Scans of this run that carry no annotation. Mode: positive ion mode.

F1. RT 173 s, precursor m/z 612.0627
{"productMz": [86.0551, 116.0159, 120.0236, 171.0678, 173.9831, 174.9858, 197.0343, 199.0148, 199.0488, 217.0281, 226.9959, 229.0448, 230.0050, 244.9991, 259.0322, 287.0141, 288.0163, 298.0710, 342.0194, 344.0178, 583.0436, 584.0464], "RelativeIntensity": [20, 10, 12, 24, 88, 11, 11, 14, 59, 9, 22, 9, 12, 42, 48, 100, 17, 16, 15, 61, 31, 13]}

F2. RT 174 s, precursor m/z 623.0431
{"productMz": [86.0558, 120.0246, 156.0291, 167.0005, 199.0487, 212.0022, 229.0460, 230.0481, 245.8177, 281.0172, 308.9974, 395.0031, 396.0075, 440.0395, 447.0146, 492.0096, 606.0240, 607.0244], "RelativeIntensity": [5, 4, 4, 4, 3, 26, 100, 12, 4, 18, 10, 16, 4, 12, 3, 4, 25, 6]}

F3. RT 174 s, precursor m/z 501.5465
{"productMz": [86.0554, 116.0167, 120.0231, 127.0267, 136.0119, 137.0114, 155.0081, 185.0783, 186.0764, 211.0379, 213.0561, 217.0309, 218.0351, 229.0473, 230.0469, 245.0130, 286.0388, 376.0316, 383.0473, 384.0453, 399.0094, 473.0515], "RelativeIntensity": [41, 8, 22, 10, 80, 7, 15, 37, 12, 7, 43, 33, 7, 100, 9, 21, 15, 8, 47, 12, 15, 8]}

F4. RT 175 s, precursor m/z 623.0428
{"productMz": [86.0555, 120.0232, 136.0118, 155.0072, 167.0051, 184.0200, 212.0033, 213.0030, 229.0456, 230.0056, 230.0474, 245.0069, 245.8197, 281.0157, 308.9966, 365.0452, 395.0073, 440.0403, 475.7651, 539.7518, 606.0288, 607.0278], "RelativeIntensity": [14, 4, 6, 5, 5, 8, 23, 4, 100, 6, 12, 4, 4, 15, 13, 4, 20, 14, 4, 7, 18, 8]}

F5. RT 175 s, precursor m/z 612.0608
{"productMz": [86.0548, 116.0144, 120.0233, 169.0552, 171.0688, 173.9847, 183.0284, 183.0615, 197.0378, 199.0220, 199.0503, 215.0388, 217.0298, 226.9940, 229.0453, 230.0055, 245.0033, 259.0313, 287.0142, 342.0182, 344.0157, 583.0490], "RelativeIntensity": [26, 24, 31, 18, 29, 100, 14, 17, 20, 23, 55, 19, 20, 30, 46, 49, 60, 41, 75, 28, 46, 17]}

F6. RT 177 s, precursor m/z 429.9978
{"productMz": [116.0141, 118.0305, 125.9958, 141.9648, 166.9917, 169.0529, 173.9753, 174.9672, 180.0129, 197.0343, 201.9570, 214.0113, 229.0468, 244.1478, 254.9957, 258.9750, 263.0102, 297.9934, 298.9660, 299.0542, 327.0095, 429.9952], "RelativeIntensity": [15, 8, 16, 13, 10, 10, 31, 8, 19, 10, 17, 9, 100, 9, 10, 12, 10, 9, 33, 11, 14, 17]}

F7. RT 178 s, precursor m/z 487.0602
{"productMz": [105.0202, 116.0161, 120.0238, 129.0103, 132.0180, 133.0201, 146.0245, 188.0548, 189.0593, 215.0381, 216.0404, 217.0398, 229.0249, 245.0515, 246.0535, 272.0330, 273.0307, 274.0356, 374.0297, 375.0389, 441.0800, 487.0605], "RelativeIntensity": [4, 5, 8, 4, 34, 4, 6, 55, 9, 100, 17, 3, 14, 27, 4, 11, 50, 7, 48, 10, 3, 58]}

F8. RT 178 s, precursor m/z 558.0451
{"productMz": [86.0561, 132.9772, 133.9592, 148.0425, 150.9787, 151.9641, 162.9736, 180.9795, 183.0639, 199.0129, 211.0485, 215.0391, 219.0080, 220.0134, 229.0468, 236.0290, 237.0209, 245.0099, 264.0083, 328.9973, 391.0442, 409.0510], "RelativeIntensity": [21, 7, 8, 7, 69, 25, 32, 8, 20, 7, 12, 43, 44, 14, 8, 100, 12, 7, 34, 11, 7, 11]}

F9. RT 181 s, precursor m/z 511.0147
{"productMz": [130.0040, 227.0119, 228.0142, 229.0474, 254.9934, 255.9973, 282.9747, 283.9774, 379.9816], "RelativeIntensity": [29, 45, 7, 16, 100, 15, 48, 7, 7]}

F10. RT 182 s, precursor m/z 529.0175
{"productMz": [130.0044, 131.0066, 227.0118, 228.0149, 229.0462, 254.9932, 255.9964, 282.9757, 283.9787, 379.9841], "RelativeIntensity": [50, 6, 81, 11, 20, 100, 13, 54, 9, 8]}

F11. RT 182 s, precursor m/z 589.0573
{"productMz": [86.0559, 120.0218, 133.9600, 150.9797, 151.9644, 162.9728, 177.0219, 183.9893, 219.0131, 220.0134, 229.0453, 230.0475, 236.0296, 237.0226, 244.9998, 264.0103, 265.0131, 318.9898, 326.0544, 327.0564, 328.0590, 346.9789], "RelativeIntensity": [7, 4, 4, 37, 9, 21, 3, 19, 19, 5, 29, 5, 44, 6, 7, 29, 5, 5, 100, 27, 5, 6]}

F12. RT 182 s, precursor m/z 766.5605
{"productMz": [120.0230, 169.0555, 195.0211, 197.0359, 199.0155, 217.0317, 226.9963, 229.0079, 244.0149, 245.0126, 291.9914, 309.9985, 342.0192, 344.0198, 381.0340, 409.0167, 455.0509, 508.0398, 509.0428, 555.0732, 583.0469, 607.0594], "RelativeIntensity": [23, 65, 25, 30, 20, 45, 36, 26, 26, 44, 28, 29, 41, 90, 40, 47, 45, 100, 27, 21, 51, 60]}

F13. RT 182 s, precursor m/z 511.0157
{"productMz": [130.0048, 227.0116, 228.0155, 229.0480, 230.0529, 254.9937, 255.9980, 282.9754, 283.9784], "RelativeIntensity": [26, 49, 11, 19, 6, 100, 13, 48, 7]}

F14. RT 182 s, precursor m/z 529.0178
{"productMz": [84.0027, 84.0415, 86.0564, 116.0172, 120.0246, 130.0047, 183.0636, 215.0409, 227.0113, 228.0130, 229.0482, 230.0609, 254.9936, 255.9964, 282.9747, 283.9777, 379.9817, 380.9807], "RelativeIntensity": [4, 4, 4, 4, 3, 48, 5, 4, 67, 14, 28, 7, 100, 20, 62, 9, 21, 5]}

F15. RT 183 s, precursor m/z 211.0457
{"productMz": [86.0555, 94.0254, 97.9795, 98.0189, 129.9748, 138.0662, 152.9523, 153.0034, 153.9995, 155.0785, 167.9836, 168.0116, 168.0609, 168.9959, 183.0629, 195.0287, 211.0447], "RelativeIntensity": [22, 4, 5, 7, 2, 4, 4, 5, 6, 5, 2, 4, 3, 4, 9, 3, 100]}

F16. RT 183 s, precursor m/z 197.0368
{"productMz": [98.0013, 98.9985, 99.0450, 100.0118, 124.0566, 127.9556, 154.0029, 154.9970, 169.0573, 179.0192, 179.9813, 190.8785, 197.0357], "RelativeIntensity": [5, 4, 6, 5, 14, 5, 10, 6, 24, 4, 5, 4, 100]}

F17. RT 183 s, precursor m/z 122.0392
{"productMz": [105.0209, 106.0249, 122.0398], "RelativeIntensity": [100, 17, 46]}

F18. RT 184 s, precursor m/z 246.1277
{"productMz": [88.0353, 102.0441, 106.0360, 120.0237, 129.9823, 152.0310, 154.0012, 156.0107, 183.9976, 200.0195, 200.0655, 207.9785, 208.9851, 212.9807, 214.9864, 217.0270, 224.9602, 227.0319, 227.9632, 228.1249, 229.1224, 246.1285], "RelativeIntensity": [3, 3, 2, 5, 1, 2, 4, 8, 2, 6, 2, 2, 2, 2, 2, 3, 2, 1, 2, 6, 1, 100]}

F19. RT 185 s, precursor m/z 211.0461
{"productMz": [84.9206, 86.0564, 98.0139, 99.0296, 110.0102, 114.0376, 115.9981, 128.0084, 137.9880, 138.0621, 140.0605, 154.0305, 155.0614, 166.0470, 182.0333, 183.0662, 184.0725, 185.0625, 186.9919, 189.9204, 205.8259, 211.0461], "RelativeIntensity": [2, 14, 5, 3, 1, 3, 2, 2, 2, 2, 2, 1, 2, 2, 2, 7, 2, 1, 2, 2, 2, 100]}

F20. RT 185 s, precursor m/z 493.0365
{"productMz": [86.0551, 124.0164, 137.9902, 140.0019, 154.0553, 194.0268, 195.0279, 215.0408, 223.0416, 224.0441, 229.0500, 251.0207, 269.0247, 279.0036, 280.0073, 348.0273, 376.0101, 377.0182, 447.0496, 448.0574, 475.0387, 493.0382], "RelativeIntensity": [4, 13, 6, 5, 5, 100, 17, 10, 42, 10, 4, 10, 12, 73, 11, 21, 18, 6, 11, 4, 4, 16]}

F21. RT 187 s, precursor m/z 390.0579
{"productMz": [86.0550, 105.0209, 117.0124, 119.0159, 120.0253, 128.0045, 130.0046, 131.0116, 132.0190, 133.0212, 159.0295, 171.0371, 188.0560, 189.0582, 217.0721, 231.0459, 245.0516, 246.0558, 273.0345, 277.0276, 278.0267, 390.0565], "RelativeIntensity": [6, 6, 4, 4, 30, 3, 12, 3, 43, 6, 4, 4, 100, 10, 5, 9, 17, 5, 31, 80, 12, 44]}

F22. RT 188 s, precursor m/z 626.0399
{"productMz": [116.0166, 159.9770, 177.9783, 178.9807, 183.0647, 187.9582, 205.9610, 206.9639, 211.0465, 212.0478, 229.0503, 273.0084, 274.0091, 300.9900, 301.9928, 326.0567, 327.0591, 397.9978, 399.0034, 511.0282, 512.0363, 622.7410], "RelativeIntensity": [16, 12, 61, 9, 44, 12, 61, 6, 53, 7, 9, 100, 17, 58, 11, 82, 12, 64, 14, 14, 5, 5]}

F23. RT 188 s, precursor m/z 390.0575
{"productMz": [91.0096, 98.0506, 114.9976, 117.0014, 117.0153, 130.0043, 132.0204, 133.0215, 143.0229, 144.0109, 159.0344, 188.0558, 189.0564, 231.0473, 233.0212, 245.0527, 246.0435, 273.0337, 274.0347, 277.0275, 298.9563, 390.0591], "RelativeIntensity": [15, 22, 11, 12, 20, 34, 57, 14, 11, 10, 15, 93, 14, 12, 14, 41, 12, 57, 22, 100, 10, 68]}

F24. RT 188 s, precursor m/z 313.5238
{"productMz": [86.0559, 116.0173, 117.0205, 131.9915, 159.9786, 163.0099, 177.9795, 178.0126, 178.9836, 183.0659, 187.9573, 204.9732, 205.9596, 206.9655, 216.9719, 230.9830, 255.0057, 273.0073, 274.0094, 275.0071, 300.9895, 301.9944], "RelativeIntensity": [11, 81, 5, 5, 8, 4, 81, 4, 10, 9, 9, 7, 65, 5, 4, 4, 5, 100, 14, 4, 59, 14]}

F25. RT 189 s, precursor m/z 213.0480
{"productMz": [83.0085, 84.9182, 86.0578, 98.0091, 115.9131, 125.9286, 134.9233, 155.0047, 160.0381, 161.0571, 168.0579, 171.9471, 179.9741, 184.0676, 187.0343, 189.9459, 190.9985, 197.0357, 202.9781, 213.0485], "RelativeIntensity": [1, 1, 4, 1, 1, 1, 1, 1, 1, 1, 1, 1, 3, 1, 1, 2, 2, 1, 3, 100]}

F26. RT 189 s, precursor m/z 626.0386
{"productMz": [116.0166, 159.9769, 177.9790, 178.9796, 183.0641, 184.0672, 187.9595, 205.9606, 206.9635, 211.0468, 212.0486, 229.0480, 273.0081, 274.0109, 300.9898, 301.9929, 326.0562, 327.0607, 397.9979, 399.0020, 511.0294, 622.7435], "RelativeIntensity": [17, 11, 67, 6, 34, 5, 12, 57, 6, 41, 6, 4, 100, 19, 36, 7, 56, 8, 50, 10, 11, 3]}

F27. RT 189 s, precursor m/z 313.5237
{"productMz": [86.0570, 116.0168, 131.9941, 132.9798, 159.9795, 177.9787, 178.9809, 183.0657, 187.9595, 194.0322, 204.9753, 205.9607, 206.9599, 254.9998, 273.0067, 274.0128, 300.9904, 301.9909], "RelativeIntensity": [25, 66, 8, 3, 12, 80, 9, 6, 10, 4, 5, 57, 4, 4, 100, 21, 58, 8]}

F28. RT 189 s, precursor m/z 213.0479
{"productMz": [81.0326, 84.9214, 86.0555, 87.0615, 98.0214, 135.0635, 140.0856, 141.8916, 143.9297, 147.9232, 149.0369, 149.8691, 156.0826, 166.0735, 167.0051, 171.9076, 172.9274, 174.9243, 193.9872, 194.9807, 201.9146, 213.0470], "RelativeIntensity": [3, 3, 1, 3, 5, 2, 2, 1, 4, 1, 1, 2, 1, 2, 3, 1, 2, 2, 2, 3, 3, 100]}

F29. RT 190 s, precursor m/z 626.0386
{"productMz": [116.0165, 159.9766, 177.9789, 178.9825, 183.0653, 184.0667, 187.9593, 205.9608, 206.9634, 211.0468, 212.0464, 229.0491, 273.0086, 274.0111, 300.9912, 301.9937, 326.0562, 327.0602, 397.9970, 398.9995, 511.0293, 622.7467], "RelativeIntensity": [14, 7, 51, 7, 40, 4, 9, 59, 7, 43, 5, 5, 100, 18, 42, 7, 56, 12, 56, 11, 16, 4]}

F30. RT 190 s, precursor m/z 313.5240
{"productMz": [86.0576, 116.0172, 131.9935, 132.9818, 159.9772, 177.9792, 178.9823, 183.0684, 186.0152, 187.9567, 204.9757, 205.9623, 206.9592, 273.0085, 274.0082, 300.9898, 301.9913], "RelativeIntensity": [10, 65, 5, 3, 7, 63, 13, 5, 3, 9, 5, 38, 4, 100, 13, 52, 5]}

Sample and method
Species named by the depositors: Escherichia coli
Mass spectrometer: maXis 4G
Preparation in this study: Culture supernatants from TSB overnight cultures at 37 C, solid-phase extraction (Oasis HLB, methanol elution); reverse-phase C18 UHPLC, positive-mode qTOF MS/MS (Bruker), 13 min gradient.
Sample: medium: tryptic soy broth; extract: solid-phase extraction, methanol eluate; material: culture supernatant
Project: AMG Bloom Attack
MassIVE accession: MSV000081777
